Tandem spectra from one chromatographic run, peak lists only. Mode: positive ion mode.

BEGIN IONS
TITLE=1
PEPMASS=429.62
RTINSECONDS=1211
231.8398 10
235.0092 10
300.9066 23
326.2603 17
329.6669 13
384.8572 25
401.9422 12
411.0818 17
412.4411 10
419.9265 100
END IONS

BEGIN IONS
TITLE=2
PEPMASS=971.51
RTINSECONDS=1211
592.1799 13
593.1777 22
650.4246 9
668.3168 13
754.3047 8
843.3043 10
857.3654 7
926.3840 11
952.5585 100
953.5806 55
END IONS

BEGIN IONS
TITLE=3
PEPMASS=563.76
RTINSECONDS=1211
199.1091 21
220.9047 33
243.0058 37
264.9117 21
270.9512 12
286.9276 9
315.2565 9
472.1208 100
519.4868 17
535.2892 8
END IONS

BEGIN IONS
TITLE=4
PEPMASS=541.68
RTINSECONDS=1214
176.9545 19
198.9151 30
221.0596 32
242.8768 54
264.9482 24
267.9080 7
308.9380 13
315.0059 10
450.1041 100
532.9364 7
END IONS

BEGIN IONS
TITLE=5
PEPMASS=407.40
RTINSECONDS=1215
133.0164 46
151.0290 5
177.1391 15
212.9557 9
220.9509 9
239.1012 100
257.0608 25
301.0531 39
319.2390 6
363.1668 7
END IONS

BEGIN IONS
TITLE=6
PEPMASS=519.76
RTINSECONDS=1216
177.0347 13
198.8735 18
220.9260 39
242.9243 35
265.1105 24
271.0382 10
286.8903 10
314.8284 11
352.8930 5
428.1415 100
END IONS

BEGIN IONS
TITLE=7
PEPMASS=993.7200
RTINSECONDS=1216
839.5355 32
840.6168 44
861.6364 32
862.5338 29
866.4553 28
892.6066 30
906.5236 36
907.5425 82
965.5862 100
975.5493 54
END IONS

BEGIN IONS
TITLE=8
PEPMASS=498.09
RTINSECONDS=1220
176.9258 12
199.0208 21
221.2792 32
242.8970 31
264.8908 13
271.0168 5
286.8054 8
308.9366 6
315.2492 7
406.2206 100
END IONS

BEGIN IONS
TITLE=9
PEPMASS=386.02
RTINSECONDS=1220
216.8613 49
314.8140 51
316.3943 64
324.6504 71
338.3390 98
340.4052 51
343.3766 100
347.3340 41
367.3293 67
372.4506 58
END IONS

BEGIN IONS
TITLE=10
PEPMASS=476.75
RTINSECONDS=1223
199.2248 8
200.1092 9
237.9803 8
244.0297 17
324.0939 12
376.0479 18
384.8446 100
419.3547 9
430.0280 8
458.4521 8
END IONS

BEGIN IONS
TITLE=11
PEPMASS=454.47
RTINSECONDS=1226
222.2369 79
242.9825 82
312.7576 100
315.0343 60
340.1060 69
363.2587 62
411.2953 63
420.6859 83
424.7120 54
427.2468 62
END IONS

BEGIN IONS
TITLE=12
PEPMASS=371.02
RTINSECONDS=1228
106.0673 17
107.0563 1
309.2814 100
315.3739 1
352.3532 39
353.3260 11
END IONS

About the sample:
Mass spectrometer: LTQ Advantage Max spectrometer
Method: LTQ Advantage Max
Run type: standard
Study: Cyanobacteria, secondary metabolites
